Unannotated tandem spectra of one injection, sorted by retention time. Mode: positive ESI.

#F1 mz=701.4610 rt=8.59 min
msms:
  - {mz: 141.1334, intensity: 21}
  - {mz: 184.0742, intensity: 28}
  - {mz: 209.1195, intensity: 15}
  - {mz: 231.1561, intensity: 14}
  - {mz: 280.1319, intensity: 14}
  - {mz: 318.7693, intensity: 19}
  - {mz: 335.2133, intensity: 15}
  - {mz: 340.2840, intensity: 14}
  - {mz: 699.4448, intensity: 20}
  - {mz: 701.4557, intensity: 100}

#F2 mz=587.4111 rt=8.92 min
msms:
  - {mz: 189.1284, intensity: 11}
  - {mz: 234.1467, intensity: 19}
  - {mz: 235.1274, intensity: 18}
  - {mz: 262.1442, intensity: 18}
  - {mz: 280.1525, intensity: 14}
  - {mz: 421.2496, intensity: 28}
  - {mz: 422.2774, intensity: 12}
  - {mz: 530.3415, intensity: 28}
  - {mz: 584.3904, intensity: 11}
  - {mz: 587.4178, intensity: 100}

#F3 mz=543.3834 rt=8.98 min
msms:
  - {mz: 163.0548, intensity: 17}
  - {mz: 164.9181, intensity: 15}
  - {mz: 176.0778, intensity: 14}
  - {mz: 218.1132, intensity: 16}
  - {mz: 223.0524, intensity: 13}
  - {mz: 379.1465, intensity: 20}
  - {mz: 401.2873, intensity: 16}
  - {mz: 413.2901, intensity: 17}
  - {mz: 540.3259, intensity: 14}
  - {mz: 543.3835, intensity: 100}

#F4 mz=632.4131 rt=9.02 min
msms:
  - {mz: 205.0847, intensity: 11}
  - {mz: 460.2650, intensity: 26}
  - {mz: 460.3506, intensity: 9}
  - {mz: 461.2634, intensity: 9}
  - {mz: 463.2255, intensity: 12}
  - {mz: 464.2641, intensity: 9}
  - {mz: 520.2861, intensity: 9}
  - {mz: 572.3900, intensity: 17}
  - {mz: 573.3904, intensity: 25}
  - {mz: 632.4108, intensity: 100}

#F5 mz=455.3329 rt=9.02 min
msms:
  - {mz: 95.0896, intensity: 31}
  - {mz: 107.0859, intensity: 15}
  - {mz: 113.0013, intensity: 25}
  - {mz: 137.0937, intensity: 16}
  - {mz: 140.0726, intensity: 19}
  - {mz: 247.1796, intensity: 18}
  - {mz: 272.0758, intensity: 14}
  - {mz: 376.1924, intensity: 15}
  - {mz: 436.1448, intensity: 14}
  - {mz: 455.3349, intensity: 100}

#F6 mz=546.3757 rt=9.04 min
msms:
  - {mz: 189.1286, intensity: 23}
  - {mz: 197.0858, intensity: 21}
  - {mz: 212.1422, intensity: 14}
  - {mz: 322.1253, intensity: 14}
  - {mz: 323.1296, intensity: 21}
  - {mz: 378.2296, intensity: 21}
  - {mz: 434.2512, intensity: 45}
  - {mz: 435.2498, intensity: 14}
  - {mz: 543.2834, intensity: 21}
  - {mz: 546.3751, intensity: 100}

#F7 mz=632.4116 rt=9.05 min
msms:
  - {mz: 301.2121, intensity: 13}
  - {mz: 460.2663, intensity: 17}
  - {mz: 461.2664, intensity: 14}
  - {mz: 520.2897, intensity: 23}
  - {mz: 521.2914, intensity: 12}
  - {mz: 529.3481, intensity: 11}
  - {mz: 572.3909, intensity: 25}
  - {mz: 573.3907, intensity: 17}
  - {mz: 630.3909, intensity: 23}
  - {mz: 632.4102, intensity: 100}

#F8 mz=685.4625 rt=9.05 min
msms:
  - {mz: 122.0634, intensity: 8}
  - {mz: 184.0751, intensity: 16}
  - {mz: 250.1770, intensity: 10}
  - {mz: 335.2124, intensity: 20}
  - {mz: 353.2795, intensity: 13}
  - {mz: 355.2809, intensity: 12}
  - {mz: 446.9158, intensity: 8}
  - {mz: 607.4275, intensity: 9}
  - {mz: 683.4494, intensity: 14}
  - {mz: 685.4623, intensity: 100}

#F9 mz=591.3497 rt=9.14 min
msms:
  - {mz: 235.1336, intensity: 36}
  - {mz: 263.1249, intensity: 33}
  - {mz: 281.1380, intensity: 41}
  - {mz: 282.1478, intensity: 20}
  - {mz: 299.1473, intensity: 27}
  - {mz: 322.1581, intensity: 22}
  - {mz: 531.3351, intensity: 25}
  - {mz: 588.3219, intensity: 20}
  - {mz: 589.3171, intensity: 20}
  - {mz: 591.3531, intensity: 100}

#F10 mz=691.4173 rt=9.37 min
msms:
  - {mz: 117.0905, intensity: 15}
  - {mz: 184.0748, intensity: 32}
  - {mz: 279.1227, intensity: 12}
  - {mz: 424.3073, intensity: 12}
  - {mz: 440.2267, intensity: 13}
  - {mz: 449.1722, intensity: 13}
  - {mz: 502.2459, intensity: 13}
  - {mz: 688.4877, intensity: 21}
  - {mz: 689.4993, intensity: 21}
  - {mz: 691.4156, intensity: 100}

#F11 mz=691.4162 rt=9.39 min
msms:
  - {mz: 184.0723, intensity: 44}
  - {mz: 189.0160, intensity: 12}
  - {mz: 261.0446, intensity: 12}
  - {mz: 280.1280, intensity: 16}
  - {mz: 363.8831, intensity: 13}
  - {mz: 389.2423, intensity: 12}
  - {mz: 447.2886, intensity: 12}
  - {mz: 688.4968, intensity: 23}
  - {mz: 689.4942, intensity: 20}
  - {mz: 691.4152, intensity: 100}

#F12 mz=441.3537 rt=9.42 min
msms:
  - {mz: 107.0858, intensity: 14}
  - {mz: 162.9079, intensity: 14}
  - {mz: 173.0473, intensity: 15}
  - {mz: 184.8902, intensity: 21}
  - {mz: 195.1180, intensity: 15}
  - {mz: 198.1983, intensity: 15}
  - {mz: 204.1501, intensity: 14}
  - {mz: 204.2296, intensity: 16}
  - {mz: 301.1391, intensity: 13}
  - {mz: 441.3551, intensity: 100}

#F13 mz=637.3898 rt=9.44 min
msms:
  - {mz: 165.0921, intensity: 14}
  - {mz: 211.0972, intensity: 100}
  - {mz: 212.0992, intensity: 13}
  - {mz: 249.1129, intensity: 12}
  - {mz: 251.0897, intensity: 10}
  - {mz: 271.1148, intensity: 13}
  - {mz: 288.1598, intensity: 14}
  - {mz: 480.3353, intensity: 10}
  - {mz: 635.3868, intensity: 17}
  - {mz: 637.3961, intensity: 51}

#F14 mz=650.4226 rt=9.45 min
msms:
  - {mz: 110.1143, intensity: 19}
  - {mz: 299.2688, intensity: 18}
  - {mz: 396.2749, intensity: 29}
  - {mz: 397.2841, intensity: 20}
  - {mz: 418.2540, intensity: 22}
  - {mz: 538.3002, intensity: 24}
  - {mz: 568.4161, intensity: 24}
  - {mz: 590.4009, intensity: 100}
  - {mz: 646.4509, intensity: 18}
  - {mz: 650.4164, intensity: 23}

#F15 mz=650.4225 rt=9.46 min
msms:
  - {mz: 101.0616, intensity: 18}
  - {mz: 183.0665, intensity: 24}
  - {mz: 284.1526, intensity: 41}
  - {mz: 293.2149, intensity: 20}
  - {mz: 381.2949, intensity: 19}
  - {mz: 396.2712, intensity: 45}
  - {mz: 590.4005, intensity: 100}
  - {mz: 591.3994, intensity: 31}
  - {mz: 647.4370, intensity: 26}
  - {mz: 650.4224, intensity: 40}

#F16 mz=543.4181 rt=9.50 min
msms:
  - {mz: 113.0372, intensity: 34}
  - {mz: 165.0539, intensity: 34}
  - {mz: 173.9010, intensity: 33}
  - {mz: 183.0643, intensity: 100}
  - {mz: 207.0641, intensity: 34}
  - {mz: 221.0926, intensity: 35}
  - {mz: 225.0792, intensity: 34}
  - {mz: 258.1369, intensity: 89}
  - {mz: 441.3076, intensity: 35}
  - {mz: 484.1904, intensity: 35}

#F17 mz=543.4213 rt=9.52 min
msms:
  - {mz: 95.0913, intensity: 18}
  - {mz: 137.0585, intensity: 16}
  - {mz: 156.0710, intensity: 18}
  - {mz: 167.0706, intensity: 33}
  - {mz: 183.0849, intensity: 21}
  - {mz: 258.1309, intensity: 40}
  - {mz: 267.1596, intensity: 17}
  - {mz: 370.2643, intensity: 23}
  - {mz: 482.3836, intensity: 34}
  - {mz: 543.4237, intensity: 100}

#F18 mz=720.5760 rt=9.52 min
msms:
  - {mz: 117.0908, intensity: 8}
  - {mz: 184.0735, intensity: 100}
  - {mz: 185.0748, intensity: 14}
  - {mz: 270.1466, intensity: 11}
  - {mz: 316.1511, intensity: 9}
  - {mz: 486.2893, intensity: 6}
  - {mz: 551.3547, intensity: 8}
  - {mz: 658.4229, intensity: 12}
  - {mz: 718.4507, intensity: 25}
  - {mz: 720.5847, intensity: 6}

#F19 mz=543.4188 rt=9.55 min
msms:
  - {mz: 167.0696, intensity: 26}
  - {mz: 183.0668, intensity: 25}
  - {mz: 185.0831, intensity: 46}
  - {mz: 209.0449, intensity: 23}
  - {mz: 240.2005, intensity: 16}
  - {mz: 258.1374, intensity: 29}
  - {mz: 264.1247, intensity: 33}
  - {mz: 370.2609, intensity: 34}
  - {mz: 432.2294, intensity: 18}
  - {mz: 543.4217, intensity: 100}

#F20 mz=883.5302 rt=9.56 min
msms:
  - {mz: 86.0974, intensity: 10}
  - {mz: 184.0718, intensity: 22}
  - {mz: 305.9732, intensity: 9}
  - {mz: 451.2545, intensity: 12}
  - {mz: 527.2871, intensity: 10}
  - {mz: 528.3192, intensity: 11}
  - {mz: 546.3650, intensity: 11}
  - {mz: 619.2721, intensity: 10}
  - {mz: 638.3105, intensity: 9}
  - {mz: 883.5273, intensity: 100}

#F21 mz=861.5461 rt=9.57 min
msms:
  - {mz: 184.0729, intensity: 35}
  - {mz: 415.1738, intensity: 100}
  - {mz: 416.1789, intensity: 36}
  - {mz: 471.2365, intensity: 78}
  - {mz: 527.2978, intensity: 93}
  - {mz: 528.3055, intensity: 33}
  - {mz: 529.3004, intensity: 29}
  - {mz: 619.2881, intensity: 30}
  - {mz: 637.2927, intensity: 29}
  - {mz: 675.3454, intensity: 38}

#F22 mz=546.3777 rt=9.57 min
msms:
  - {mz: 167.0761, intensity: 20}
  - {mz: 183.0652, intensity: 36}
  - {mz: 185.0817, intensity: 26}
  - {mz: 325.0898, intensity: 18}
  - {mz: 434.2490, intensity: 37}
  - {mz: 489.3163, intensity: 16}
  - {mz: 543.4179, intensity: 25}
  - {mz: 544.3519, intensity: 36}
  - {mz: 544.4201, intensity: 29}
  - {mz: 546.3752, intensity: 100}

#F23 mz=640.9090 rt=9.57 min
msms:
  - {mz: 87.0432, intensity: 43}
  - {mz: 155.0977, intensity: 28}
  - {mz: 200.1219, intensity: 28}
  - {mz: 212.1002, intensity: 30}
  - {mz: 257.8103, intensity: 29}
  - {mz: 297.1272, intensity: 36}
  - {mz: 327.1882, intensity: 29}
  - {mz: 637.3828, intensity: 68}
  - {mz: 638.4050, intensity: 41}
  - {mz: 640.9078, intensity: 100}

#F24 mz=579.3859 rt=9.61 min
msms:
  - {mz: 184.8953, intensity: 13}
  - {mz: 215.1007, intensity: 16}
  - {mz: 229.1349, intensity: 13}
  - {mz: 241.1870, intensity: 12}
  - {mz: 259.2039, intensity: 12}
  - {mz: 295.2295, intensity: 12}
  - {mz: 309.1458, intensity: 15}
  - {mz: 360.6893, intensity: 12}
  - {mz: 577.3720, intensity: 67}
  - {mz: 579.3868, intensity: 100}

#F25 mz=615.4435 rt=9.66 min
msms:
  - {mz: 115.0752, intensity: 8}
  - {mz: 117.0905, intensity: 9}
  - {mz: 176.1125, intensity: 8}
  - {mz: 206.9460, intensity: 9}
  - {mz: 233.0760, intensity: 10}
  - {mz: 264.1243, intensity: 10}
  - {mz: 353.2277, intensity: 8}
  - {mz: 438.3435, intensity: 8}
  - {mz: 445.2836, intensity: 10}
  - {mz: 615.4417, intensity: 100}

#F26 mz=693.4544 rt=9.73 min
msms:
  - {mz: 157.0974, intensity: 5}
  - {mz: 211.0941, intensity: 7}
  - {mz: 321.2417, intensity: 5}
  - {mz: 437.2162, intensity: 13}
  - {mz: 505.3496, intensity: 14}
  - {mz: 506.3483, intensity: 19}
  - {mz: 690.4157, intensity: 7}
  - {mz: 690.4547, intensity: 6}
  - {mz: 691.5086, intensity: 16}
  - {mz: 693.4553, intensity: 100}

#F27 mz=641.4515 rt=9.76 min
msms:
  - {mz: 234.1493, intensity: 50}
  - {mz: 262.1419, intensity: 44}
  - {mz: 278.1388, intensity: 50}
  - {mz: 280.1536, intensity: 88}
  - {mz: 298.1670, intensity: 54}
  - {mz: 477.3162, intensity: 100}
  - {mz: 478.3229, intensity: 46}
  - {mz: 584.3919, intensity: 33}
  - {mz: 639.4318, intensity: 46}
  - {mz: 641.4515, intensity: 56}

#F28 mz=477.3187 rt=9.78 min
msms:
  - {mz: 107.0098, intensity: 11}
  - {mz: 153.0544, intensity: 33}
  - {mz: 181.9532, intensity: 13}
  - {mz: 244.8536, intensity: 12}
  - {mz: 253.0689, intensity: 11}
  - {mz: 365.1986, intensity: 20}
  - {mz: 366.1983, intensity: 11}
  - {mz: 475.3792, intensity: 20}
  - {mz: 475.4297, intensity: 12}
  - {mz: 477.3183, intensity: 100}

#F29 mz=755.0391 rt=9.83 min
msms:
  - {mz: 157.1034, intensity: 50}
  - {mz: 184.0701, intensity: 73}
  - {mz: 186.1236, intensity: 100}
  - {mz: 215.1471, intensity: 73}
  - {mz: 229.1445, intensity: 54}
  - {mz: 233.1720, intensity: 62}
  - {mz: 302.2131, intensity: 54}
  - {mz: 361.2719, intensity: 52}
  - {mz: 663.4500, intensity: 70}
  - {mz: 755.0475, intensity: 53}

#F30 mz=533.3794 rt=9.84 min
msms:
  - {mz: 96.0359, intensity: 13}
  - {mz: 150.9352, intensity: 17}
  - {mz: 155.1105, intensity: 16}
  - {mz: 202.1584, intensity: 27}
  - {mz: 252.1232, intensity: 23}
  - {mz: 339.2940, intensity: 14}
  - {mz: 351.9624, intensity: 14}
  - {mz: 479.3386, intensity: 15}
  - {mz: 531.3896, intensity: 20}
  - {mz: 533.3852, intensity: 100}

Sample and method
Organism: Mus musculus
Acquired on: maXis
Health: healthy
Genotype: germ free
Sex: female
Extract: methanol-water (1:1)
Method: extraction methanol-water (1:1); C18 positive ESI
Project: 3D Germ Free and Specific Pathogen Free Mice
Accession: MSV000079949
